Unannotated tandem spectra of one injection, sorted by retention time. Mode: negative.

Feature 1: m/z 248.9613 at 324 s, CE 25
112.985:100%;180.912:13%;180.924:7%;180.973:3%;213.830:3%

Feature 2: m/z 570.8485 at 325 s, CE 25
304.915:100%;174.957:36%;434.875:33%;301.906:17%;555.111:9%

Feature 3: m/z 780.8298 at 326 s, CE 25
304.916:100%;301.948:43%;372.905:36%;112.985:32%;370.114:30%;585.796:29%;752.206:26%;155.000:24%;214.958:22%;288.945:22%

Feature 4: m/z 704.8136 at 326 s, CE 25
112.985:100%;304.913:65%;102.956:63%;627.736:62%;199.151:59%

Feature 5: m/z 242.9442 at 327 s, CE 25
174.956:100%;146.961:27%

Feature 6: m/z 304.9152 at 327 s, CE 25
174.956:100%;146.961:17%;304.916:3%

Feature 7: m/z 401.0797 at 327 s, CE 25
112.985:100%;331.111:62%;357.090:56%;180.973:28%;264.876:21%;248.905:20%;264.940:18%;313.099:18%;196.886:16%;333.002:16%;251.856:14%;124.926:13%

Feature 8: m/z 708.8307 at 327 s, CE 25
112.985:100%;599.697:98%;90.055:80%;642.369:78%;151.853:77%;242.090:75%;681.871:74%

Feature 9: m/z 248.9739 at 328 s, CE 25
112.985:100%;248.974:86%;180.912:11%;180.923:8%;180.973:3%

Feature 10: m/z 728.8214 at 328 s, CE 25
112.985:100%;304.915:79%;214.036:64%;301.903:62%;388.898:46%;174.956:45%;320.895:39%;336.280:37%;366.868:35%;585.236:33%;142.073:31%

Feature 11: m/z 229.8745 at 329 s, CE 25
181.898:100%;216.044:22%;152.684:14%;183.243:13%;185.884:13%;201.321:13%

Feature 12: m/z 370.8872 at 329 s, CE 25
166.924:100%;174.956:69%;234.912:21%;102.927:13%;103.857:13%

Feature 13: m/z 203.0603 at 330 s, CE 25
161.013:100%;203.060:22%;118.966:10%;114.938:8%;156.999:7%;158.997:5%;201.045:2%;175.065:2%;184.950:2%

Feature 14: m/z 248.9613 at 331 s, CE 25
112.985:100%;180.912:14%;180.924:7%;180.972:3%

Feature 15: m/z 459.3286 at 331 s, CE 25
459.329:100%;174.956:12%;254.919:9%;228.014:6%;452.299:6%;322.912:6%;226.894:5%;89.972:5%

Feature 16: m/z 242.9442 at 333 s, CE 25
174.956:100%;146.961:26%

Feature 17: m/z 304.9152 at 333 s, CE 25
174.956:100%;146.961:18%;304.915:3%

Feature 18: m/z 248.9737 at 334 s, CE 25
112.985:100%;248.974:84%;180.912:14%;180.924:6%;180.973:3%

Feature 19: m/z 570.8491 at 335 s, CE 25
304.915:100%;174.957:30%;434.877:27%;191.214:9%;93.112:9%;177.105:8%

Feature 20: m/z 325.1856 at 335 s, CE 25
325.184:100%;189.008:40%;146.961:11%;126.905:11%;174.956:11%;215.176:11%;188.950:9%;104.953:9%;279.859:8%;144.959:7%;178.949:7%;144.944:6%;197.810:5%

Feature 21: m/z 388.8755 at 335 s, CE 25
174.956:100%;184.950:17%;252.909:13%;294.699:9%

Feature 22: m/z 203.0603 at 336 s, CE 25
161.013:100%;203.061:23%;118.966:11%;114.938:6%;156.999:4%;158.998:3%;201.045:3%;115.920:2%

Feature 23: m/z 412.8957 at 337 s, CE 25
276.918:100%;344.827:52%;129.367:46%;92.379:44%;87.441:41%

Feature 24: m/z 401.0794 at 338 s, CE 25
112.985:100%;331.109:48%;357.089:33%;213.819:26%;313.097:20%;264.876:18%;264.940:17%;213.799:12%;248.904:12%;180.973:11%;179.890:11%;170.147:9%

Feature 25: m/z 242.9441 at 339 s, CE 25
174.956:100%;146.961:28%

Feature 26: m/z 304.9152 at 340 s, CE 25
174.956:100%;146.961:18%;304.916:4%

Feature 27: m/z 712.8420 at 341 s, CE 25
304.915:100%;372.903:21%;112.985:18%;174.957:18%;440.889:17%;216.857:15%;208.779:9%;184.035:9%;220.282:9%;589.620:8%

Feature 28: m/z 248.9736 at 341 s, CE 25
112.985:100%;248.974:95%;180.912:12%;180.923:8%;180.972:3%

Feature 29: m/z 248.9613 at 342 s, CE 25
112.985:100%;180.912:13%;180.923:6%;180.972:3%

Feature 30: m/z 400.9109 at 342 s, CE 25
112.985:100%;331.111:53%;357.090:44%;213.753:38%;213.778:27%;313.099:23%;264.874:19%;264.940:17%;180.973:15%;333.002:13%;174.956:13%

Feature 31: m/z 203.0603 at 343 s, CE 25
161.013:100%;203.060:22%;118.966:9%;114.938:7%;156.999:5%;158.997:5%;201.045:3%

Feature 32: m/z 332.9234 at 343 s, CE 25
112.985:100%;265.148:21%;174.956:18%;180.973:7%;196.886:7%;301.947:7%;248.904:6%;307.023:5%

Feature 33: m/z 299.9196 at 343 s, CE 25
214.462:100%;187.942:88%;231.933:50%;109.706:34%;220.520:34%;81.531:31%;75.569:28%

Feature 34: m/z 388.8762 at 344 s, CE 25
174.956:100%;184.951:19%;252.912:13%;276.895:13%;320.815:13%;301.948:12%;187.805:10%

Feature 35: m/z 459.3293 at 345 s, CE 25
459.330:100%;213.924:23%;174.956:18%;254.922:10%;301.950:6%

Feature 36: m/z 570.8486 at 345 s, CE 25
304.914:100%;174.956:39%;214.077:36%;434.873:35%;301.943:16%;514.213:11%;190.963:10%

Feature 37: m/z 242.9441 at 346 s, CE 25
174.956:100%;146.961:27%

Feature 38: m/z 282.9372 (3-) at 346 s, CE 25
146.960:100%;214.949:28%;215.777:22%;152.978:22%;109.842:12%;121.265:12%;210.475:11%;208.413:10%;99.275:10%;83.178:9%

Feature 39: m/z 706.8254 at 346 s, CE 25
304.914:100%;434.876:81%;112.985:43%;301.947:29%;330.372:24%;463.439:22%;510.652:21%;178.060:20%;129.976:18%

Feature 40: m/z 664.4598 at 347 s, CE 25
255.233:100%;112.985:81%;278.915:52%;384.880:46%;217.970:42%;492.253:38%

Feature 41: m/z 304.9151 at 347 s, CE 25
174.956:100%;146.961:17%;304.916:3%

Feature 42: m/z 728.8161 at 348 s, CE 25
112.985:100%;304.915:97%;174.957:48%;178.126:37%;163.053:33%;91.866:32%;107.894:31%

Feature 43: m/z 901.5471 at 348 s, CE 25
901.553:100%;112.985:52%;319.229:39%;217.975:33%;145.103:27%;76.044:26%;547.666:24%

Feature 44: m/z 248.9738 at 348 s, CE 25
248.974:100%;112.985:99%;180.912:11%;180.923:6%;180.973:3%

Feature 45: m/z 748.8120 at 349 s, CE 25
112.985:100%;476.868:71%;408.873:65%;217.970:50%;287.003:49%;270.003:37%;186.882:36%;279.129:34%

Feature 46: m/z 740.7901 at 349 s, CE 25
215.801:100%;468.840:98%;112.985:93%;400.854:71%;301.909:62%;646.748:57%;265.865:46%;83.115:46%

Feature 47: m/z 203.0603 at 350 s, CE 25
161.013:100%;203.060:22%;118.966:9%;114.938:8%;156.999:5%;158.997:4%;201.045:3%;160.893:2%

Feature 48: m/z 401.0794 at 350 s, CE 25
112.985:100%;331.109:61%;357.089:38%;264.937:17%;174.957:15%;313.099:14%;180.973:14%;157.994:11%;108.912:10%

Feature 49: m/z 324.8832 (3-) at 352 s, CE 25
189.008:100%;174.956:38%;188.949:28%;256.865:27%;126.904:17%;144.904:17%;492.936:16%;334.178:16%;595.851:15%;188.895:14%;114.948:14%;250.322:14%;104.953:13%;85.506:12%

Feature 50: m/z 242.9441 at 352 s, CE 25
174.956:100%;146.961:27%

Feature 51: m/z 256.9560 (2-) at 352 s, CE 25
210.950:100%;228.961:51%;189.008:33%;126.905:13%;213.687:11%;182.954:7%;146.961:6%;144.943:6%;213.663:5%;127.779:4%;256.959:4%;403.027:4%;188.925:4%;219.915:4%

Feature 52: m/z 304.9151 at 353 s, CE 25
174.956:100%;146.961:17%;304.915:3%

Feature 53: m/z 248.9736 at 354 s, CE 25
112.985:100%;248.974:74%;180.912:11%;180.923:7%;180.973:3%

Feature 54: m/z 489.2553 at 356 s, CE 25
216.945:100%;284.932:88%;359.154:53%;148.957:45%;427.218:34%;443.250:18%;174.956:13%;301.944:12%;194.836:9%;104.113:9%

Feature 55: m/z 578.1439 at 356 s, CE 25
533.147:100%;578.146:41%;213.789:31%;305.920:29%;304.914:27%;174.957:25%;102.956:22%;301.905:18%;561.664:16%;184.190:14%;399.324:13%;244.857:12%;253.837:12%;116.123:11%

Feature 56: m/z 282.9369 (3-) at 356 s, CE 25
146.961:100%;214.949:27%;152.978:19%;215.376:17%;174.956:15%;146.982:11%;215.357:10%;408.200:10%;434.581:10%;439.908:10%;153.619:10%;176.126:10%

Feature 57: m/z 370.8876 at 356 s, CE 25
166.924:100%;174.956:36%;234.911:17%;217.973:12%;280.171:11%

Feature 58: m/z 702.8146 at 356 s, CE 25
294.885:100%;112.985:85%;278.916:55%;304.914:51%;174.957:49%;444.875:42%;386.469:39%;390.705:36%

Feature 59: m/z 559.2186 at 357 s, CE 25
559.219:100%;286.938:14%;217.159:10%;134.140:7%;174.957:7%;218.982:7%;223.066:6%;211.244:5%

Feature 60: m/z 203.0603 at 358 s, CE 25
161.013:100%;203.060:23%;118.966:10%;114.938:7%;156.999:6%;158.998:4%;184.950:3%;175.065:2%

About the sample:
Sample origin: Homo sapiens
MS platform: ABI Sciex 6600 TripleTOF
Study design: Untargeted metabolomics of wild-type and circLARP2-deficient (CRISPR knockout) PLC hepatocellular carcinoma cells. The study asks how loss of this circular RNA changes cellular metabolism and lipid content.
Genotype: wild type
Strain: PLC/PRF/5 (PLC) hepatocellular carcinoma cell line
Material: Cultured cells
This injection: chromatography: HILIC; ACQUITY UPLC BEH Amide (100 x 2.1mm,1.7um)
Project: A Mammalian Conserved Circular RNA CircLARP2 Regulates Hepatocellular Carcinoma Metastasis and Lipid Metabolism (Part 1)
